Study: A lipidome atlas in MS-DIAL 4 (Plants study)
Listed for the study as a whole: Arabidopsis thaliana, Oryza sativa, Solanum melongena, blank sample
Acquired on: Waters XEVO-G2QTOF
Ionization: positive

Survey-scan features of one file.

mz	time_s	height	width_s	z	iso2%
392.2843	762	1.3e3	2	-	-
151.0970	763	8.0e2	5	-	-
156.1123	763	5.0e2	3	-	-
171.1503	763	8.2e2	12	-	-
156.1158	764	3.6e2	2	-	-
392.2894	764	1.0e3	1	-	-
102.0928	764	3.6e2	5	-	-
688.4770	764	4.8e2	3	-	-
226.1881	764	4.6e2	2	-	-
688.4953	764	3.7e2	3	-	-
413.2723	765	5.1e2	2	-	-
241.2003	765	4.2e2	4	-	-
157.1381	765	3.1e2	1	-	-
338.3409	765	2.9e2	4	-	-
158.1544	765	5.0e2	2	-	-
167.0309	765	4.7e2	4	-	-
427.3822	765	4.6e2	2	-	-
237.1782	766	3.3e2	2	-	-
327.0742	766	3.2e2	4	-	-
427.3744	766	5.8e2	5	-	-
156.1111	766	3.9e2	4	-	-
234.0532	766	3.2e2	5	-	-
715.5132	766	3.0e2	2	-	-
714.4947	766	5.2e2	2	-	-
713.5016	766	2.9e2	4	-	-
251.1872	766	8.2e2	3	-	-
125.1076	766	6.0e2	8	-	-
139.1262	766	4.2e2	3	-	-
117.0901	766	2.8e2	2	-	-
688.4881	767	3.3e2	1	1	-
717.4287	767	6.9e2	2	-	-
128.1098	767	3.1e2	3	-	-
413.2647	767	9.3e2	4	-	-
228.1970	768	5.0e2	2	-	-
450.3478	768	3.6e2	2	-	-
716.5152	768	2.8e2	4	-	-
717.4577	768	2.8e2	2	-	-
156.1354	768	4.9e2	3	-	-
151.0983	768	4.4e2	1	-	-
715.4997	768	3.5e2	2	-	-
171.1474	769	1.1e3	5	-	-
712.4845	769	7.5e2	4	-	-
103.1158	769	3.6e2	3	-	-
199.1711	769	3.6e2	2	-	-
714.5261	769	3.8e2	2	-	-
169.1352	769	3.8e2	2	-	-
128.1029	769	3.1e2	2	-	-
228.1914	769	8.2e2	1	-	-
714.4898	769	7.3e2	1	-	-
114.0921	769	6.4e2	6	-	-
139.1223	769	3.5e2	5	-	-
170.1295	770	2.2e3	12	1	-
187.1234	770	3.1e2	2	-	-
156.1391	770	3.1e2	2	-	-
186.0429	770	4.7e2	3	-	-
158.1509	770	3.5e2	2	-	-
118.0868	771	6.1e2	7	-	-
151.0965	771	4.9e2	4	-	-
695.4563	771	3.3e2	5	-	-
688.4823	771	5.5e2	5	-	-
129.1020	772	1.0e3	3	-	-
149.0191	772	4.4e2	2	-	-
712.4903	772	1.4e3	3	-	-
710.4707	772	4.0e2	3	-	-
102.0923	772	3.4e2	9	-	-
279.1608	772	7.2e2	3	-	-
103.1117	772	4.3e2	4	-	-
392.2877	772	6.2e2	2	-	-
715.5153	772	4.5e2	8	-	-
228.1945	773	5.7e2	3	-	-
716.5283	773	4.7e2	2	-	-
690.5008	773	4.6e2	6	-	-
149.0245	774	3.5e2	7	-	-
392.2801	774	3.9e2	1	-	-
195.1215	774	3.4e2	2	-	-
151.0986	774	3.7e2	9	-	-
114.0912	775	3.3e2	4	-	-
121.1196	775	5.1e2	2	-	-
279.1575	775	3.7e2	2	-	-
197.1200	775	3.4e2	2	-	-
251.1884	775	5.2e2	5	-	-
688.4754	775	4.6e2	3	-	-
200.0562	775	3.9e2	2	-	-
139.0438	776	7.3e2	2	-	-
691.5003	776	3.1e2	3	-	-
187.1286	776	2.9e2	5	-	-
710.4853	776	2.9e2	6	-	-
413.2618	776	2.8e2	3	-	-
769.4777	777	3.3e2	1	-	-
780.5556	777	3.1e2	4	-	-
171.1530	777	7.6e2	1	-	-
1214.6995	777	5.7e2	2	-	-
765.5414	777	3.3e2	2	-	-
690.5112	777	5.2e2	5	-	-
758.5675	777	4.9e2	3	-	-
139.0486	777	3.5e2	2	-	-
1215.2947	777	3.4e2	2	-	-
195.1257	777	3.2e2	1	-	-
764.5371	778	4.9e2	2	-	-
1518.1201	778	4.3e2	2	-	-
181.0285	778	3.2e2	1	-	-
392.2876	778	3.9e2	4	-	-
171.1389	778	2.8e2	1	-	-
764.5275	779	4.5e2	2	-	-
1332.1336	779	4.8e2	2	-	-
139.0422	779	4.9e2	2	-	-
1214.4846	779	3.4e2	2	-	-
688.4847	779	4.3e2	2	-	-
228.1973	779	3.3e2	4	-	-
1012.7373	780	4.4e2	1	-	-
1059.8196	780	3.1e2	1	-	-
200.0592	780	8.4e2	2	-	-
714.5002	780	6.6e2	5	-	-
1214.5072	781	5.4e2	1	-	-
200.0615	781	5.1e2	5	-	-
714.4850	781	4.3e2	3	-	-
114.0897	781	3.8e2	2	-	-
712.4754	781	4.9e2	1	-	-
712.4963	781	4.5e2	2	-	-
715.5127	781	3.2e2	2	-	-
199.0024	781	7.6e2	2	-	-
690.5068	781	4.2e2	2	-	-
758.5568	781	3.3e2	4	-	-
1215.0911	781	3.0e2	2	-	-
129.1014	782	9.3e2	1	-	-
167.0132	782	4.8e2	2	-	-
1060.0831	782	4.4e2	2	-	-
188.9577	782	1.5e3	7	-	-
769.4908	782	5.1e2	2	-	-
199.0070	782	3.4e2	2	-	-
690.4877	783	5.5e2	2	-	-
139.0459	783	4.3e2	5	-	-
1214.7044	783	3.3e2	1	-	-
1214.9112	783	3.1e2	1	-	-
151.1016	783	3.0e2	2	-	-
792.5487	783	7.2e2	2	-	-
114.0936	783	4.7e2	2	-	-
186.0433	784	9.0e2	8	-	-
197.0041	784	2.8e2	3	-	-
128.1055	784	4.6e2	3	-	-
139.0386	784	7.0e2	2	-	-
712.4894	784	3.4e2	3	-	-
103.1111	784	3.4e2	1	-	-
1060.3312	784	3.3e2	2	-	-
1060.0861	785	3.9e2	4	-	-
1059.8379	785	3.6e2	2	-	-
258.1160	785	6.1e2	2	-	-
205.0744	786	3.4e2	3	-	-
764.5124	786	3.5e2	2	-	-
158.1551	787	3.6e2	1	-	-
181.0262	787	3.0e2	3	-	-
714.5275	787	3.0e2	2	-	-
140.0020	787	3.6e2	3	-	-
187.1245	787	3.2e2	3	-	-
190.9586	787	1.2e3	7	-	-
149.0253	787	4.1e2	2	-	-
195.1222	787	4.2e2	5	-	-
125.9868	787	2.8e2	3	-	-
170.1269	788	1.4e3	4	-	-
251.1849	788	3.3e2	4	-	-
181.0297	788	5.2e2	1	-	-
234.0530	788	3.4e2	2	-	-
1060.3644	788	4.6e2	2	-	-
171.1559	788	3.0e2	3	-	-
391.2851	788	6.4e2	3	-	-
113.0969	788	5.4e2	1	-	-
1064.0882	789	4.8e2	2	2	-
188.9588	789	1.4e3	8	-	-
200.0598	789	4.1e2	4	-	-
712.4881	789	3.8e2	2	-	-
167.0175	790	4.3e2	2	-	-
171.1314	790	4.2e2	2	-	-
156.1115	790	3.4e2	2	-	-
199.0006	790	3.1e2	2	-	-
690.5103	790	3.0e2	4	-	-
102.0911	791	3.2e2	2	-	-
714.5096	791	3.9e2	3	-	-
1060.0862	791	3.0e2	4	-	-
215.0251	792	7.1e2	2	-	-
1064.3345	792	5.5e2	2	-	-
171.1320	792	4.0e2	2	-	-
155.9738	793	3.7e2	3	-	-
138.0742	793	4.8e2	2	-	-
197.0043	793	3.7e2	3	-	-
167.0143	793	4.4e2	6	-	-
129.1090	793	4.2e2	2	-	-
1059.8451	793	3.0e2	1	-	-
186.0467	794	3.8e2	2	-	-
118.0862	794	4.1e2	4	-	-
190.9589	794	1.3e3	29	-	-
170.1305	795	1.7e3	14	-	-
149.0265	795	5.5e2	2	-	-
139.0489	795	3.6e2	4	-	-
111.0947	795	4.7e2	2	-	-
764.5297	795	4.3e2	2	-	-
228.1971	795	3.0e2	3	-	-
215.0257	796	4.6e2	2	-	-
234.0531	797	4.0e2	1	-	-
391.2823	797	7.1e2	5	-	-
197.0007	797	3.7e2	5	-	-
188.9567	798	1.1e3	4	-	-
118.0876	798	6.0e2	3	-	-
215.0213	798	2.9e2	2	-	-
195.1211	799	3.0e2	3	-	-
1059.8245	799	4.7e2	1	-	-
144.9811	799	8.3e2	3	-	-
200.0983	800	3.3e2	2	-	-
391.2882	800	5.6e2	2	-	-
171.1500	800	1.1e3	6	-	-
215.0264	800	3.0e2	1	-	-
152.0791	801	4.0e2	1	-	-
146.9828	801	4.4e2	2	-	-
234.0519	801	3.3e2	2	-	-
167.0138	801	4.4e2	3	-	-
182.9883	801	3.6e2	2	-	-
141.9606	801	3.0e2	1	-	-
129.1040	802	7.5e2	1	-	-
147.9279	803	1.4e3	2	-	-
155.9758	803	2.9e2	3	-	-
188.9594	803	1.3e3	6	-	-
149.0260	803	4.2e2	1	-	-
258.1146	803	4.7e2	1	-	-
200.0611	804	3.1e2	4	-	-
197.0032	804	4.6e2	2	-	-
756.5519	805	3.4e2	2	-	-
170.1291	805	1.3e3	6	-	-
144.9837	805	7.7e2	21	-	-
199.0071	805	5.4e2	1	-	-
215.0229	806	3.2e2	3	-	-
149.9328	806	1.8e3	2	-	-
139.0459	806	3.9e2	2	-	-
118.0875	806	6.2e2	4	-	-
195.1263	806	3.2e2	2	-	-
228.1931	807	2.9e2	2	-	-
151.0938	808	4.0e2	2	-	-
187.1301	808	4.7e2	2	-	-
226.1799	808	3.2e2	2	-	-
111.0927	809	6.0e2	1	-	-
146.9812	809	6.5e2	2	-	-
182.9875	809	5.9e2	2	-	-
114.0930	809	2.9e2	6	-	-
196.9999	810	6.4e2	2	-	-
146.9850	811	2.8e2	3	-	-
764.5261	811	3.8e2	5	-	-
171.1507	812	1.0e3	7	1	-
129.1057	813	4.0e2	2	-	-
195.1224	813	3.0e2	3	-	-
197.0033	813	6.0e2	6	-	-
391.2842	813	5.7e2	3	-	-
139.0464	814	4.4e2	4	-	-
190.9629	814	8.2e2	3	-	-
258.1193	814	3.5e2	2	-	-
155.9748	814	2.9e2	3	-	-
228.1905	815	5.3e2	2	-	-
146.9820	815	3.7e2	3	-	-
139.0413	816	3.8e2	3	-	-
163.1297	816	3.8e2	2	-	-
234.0561	817	4.7e2	3	-	-
171.1323	817	3.3e2	2	-	-
187.1266	817	2.8e2	5	-	-
196.9999	817	5.2e2	2	-	-
171.1515	818	8.0e2	5	-	-
195.1211	818	3.2e2	2	-	-
171.1351	819	4.4e2	1	-	-
146.9825	819	3.9e2	3	-	-
215.0270	820	3.9e2	2	-	-
197.0006	821	6.5e2	7	-	-
114.0911	821	3.6e2	2	-	-
149.0196	821	3.3e2	3	-	-
391.2892	821	4.5e2	4	-	-
144.9826	821	7.0e2	13	-	-
118.0847	822	6.3e2	1	-	-
1064.0717	822	3.1e2	2	-	-
155.9759	822	3.7e2	4	-	-
111.0915	822	3.5e2	9	-	-
198.0984	823	3.2e2	4	-	-
149.9351	823	5.6e2	2	-	-
188.9590	824	1.1e3	3	-	-
182.1925	824	3.5e2	2	-	-
171.1480	825	9.2e2	4	-	-
391.2848	825	4.9e2	2	-	-
188.9599	826	1.2e3	2	-	-
228.1939	826	5.7e2	2	-	-
155.9746	826	4.1e2	4	-	-
190.9586	827	1.3e3	8	-	-
149.9286	827	1.2e3	2	-	-
215.0268	827	3.2e2	5	-	-
139.0426	827	5.5e2	3	-	-
171.1519	828	6.1e2	3	-	-
391.2773	828	3.8e2	2	-	-
418.2393	828	3.1e2	3	-	-
171.1492	828	1.0e3	4	-	-
188.9578	828	1.1e3	16	-	-
391.2839	829	5.5e2	2	-	-
151.0971	829	2.8e2	3	-	-
146.9825	830	5.1e2	2	-	-
228.2002	830	4.0e2	2	-	-
170.1272	830	1.3e3	1	-	-
205.0750	831	3.1e2	2	-	-
170.1293	833	1.3e3	4	-	-
182.9862	833	7.5e2	3	-	-
194.1129	833	2.9e2	1	-	-
114.0913	833	3.9e2	1	-	-
251.1827	833	3.2e2	1	-	-
157.0858	833	2.8e2	2	-	-
111.0912	833	5.5e2	4	-	-
139.0431	833	2.8e2	1	-	-
149.9307	834	1.4e3	9	-	-
171.1474	835	1.4e3	4	-	-
155.9715	835	4.8e2	2	-	-
129.1034	835	6.4e2	3	-	-
228.1971	835	4.4e2	3	-	-
182.9846	836	4.0e2	4	-	-
251.1772	836	4.8e2	3	-	-
197.0011	837	9.5e2	3	-	-
391.2838	838	6.1e2	3	-	-
156.1130	838	3.3e2	3	-	-
182.9867	838	4.3e2	3	-	-
171.1284	838	2.9e2	1	-	-
190.9583	839	1.3e3	10	-	-
197.0042	840	6.6e2	2	-	-
171.1495	841	8.8e2	6	-	-
155.9720	841	5.6e2	3	-	-
139.0461	841	4.1e2	2	-	-
216.0306	841	2.8e2	4	-	-
182.9821	841	4.2e2	3	-	-
114.0921	841	3.0e2	3	-	-
391.2815	842	4.8e2	2	-	-
147.9318	842	1.4e3	26	-	-
118.0871	842	6.7e2	7	-	-
111.0930	843	4.7e2	4	-	-
215.0233	843	3.2e2	3	-	-
279.0892	844	2.8e2	2	-	-
171.1517	844	6.5e2	5	-	-
188.9597	845	1.2e3	3	-	-
228.1909	845	5.2e2	2	-	-
149.0228	845	3.7e2	2	-	-
215.0256	846	6.3e2	2	-	-
171.1346	846	5.1e2	2	-	-
228.1981	846	3.2e2	1	-	-
182.9874	847	4.5e2	2	-	-
139.0417	847	4.4e2	2	-	-
114.0920	847	4.1e2	4	-	-
141.0924	847	3.4e2	1	-	-
157.0808	847	3.8e2	2	-	-
391.2791	848	4.5e2	6	-	-
156.1090	848	3.4e2	4	-	-
418.2445	848	4.3e2	2	-	-
228.1975	849	4.3e2	2	-	-
144.9839	850	6.3e2	6	-	-
129.1028	851	6.4e2	4	-	-
155.9767	851	3.4e2	4	-	-
182.9853	851	9.1e2	2	-	-
129.0655	852	6.5e2	2	-	-
215.0228	853	5.9e2	4	-	-
187.1308	853	2.9e2	7	-	-
111.0909	853	8.4e2	1	-	-
228.1964	853	3.1e2	5	-	-
234.0528	854	3.7e2	2	-	-
198.1034	854	3.3e2	3	-	-
215.0275	854	3.9e2	5	-	-
258.1174	855	3.2e2	3	-	-
391.2860	856	4.8e2	5	-	-
146.9812	857	3.0e2	3	-	-
764.5369	857	2.8e2	2	-	-
155.9741	858	4.2e2	2	-	-
129.1031	858	4.6e2	10	-	-
215.0217	858	3.2e2	6	-	-
111.0951	858	2.8e2	2	-	-
144.9833	859	7.4e2	4	-	-
171.1018	859	3.4e2	2	-	-
141.9570	860	3.2e2	2	-	-
139.0384	860	2.9e2	4	-	-
182.9841	861	5.2e2	3	-	-
187.1236	861	4.0e2	3	-	-
139.0512	861	3.6e2	2	-	-
171.1065	861	2.9e2	1	-	-
155.9767	861	4.1e2	2	-	-
111.0899	861	5.3e2	2	-	-
258.1201	862	3.1e2	1	-	-
391.2852	862	5.8e2	2	-	-
144.9814	863	5.7e2	4	-	-
199.1764	863	3.5e2	2	-	-
198.1568	863	3.4e2	1	-	-
146.9838	863	2.8e2	4	-	-
196.9981	864	1.3e3	3	-	-
234.0528	865	3.2e2	3	-	-
114.0917	865	3.0e2	4	-	-
182.9837	865	6.1e2	2	-	-
144.9850	866	4.4e2	5	-	-
102.0907	866	4.0e2	2	-	-
141.9571	867	4.0e2	3	-	-
216.0314	867	3.9e2	2	-	-
187.1303	867	4.4e2	1	-	-
228.1951	868	4.1e2	2	-	-
155.9732	868	7.5e2	1	-	-
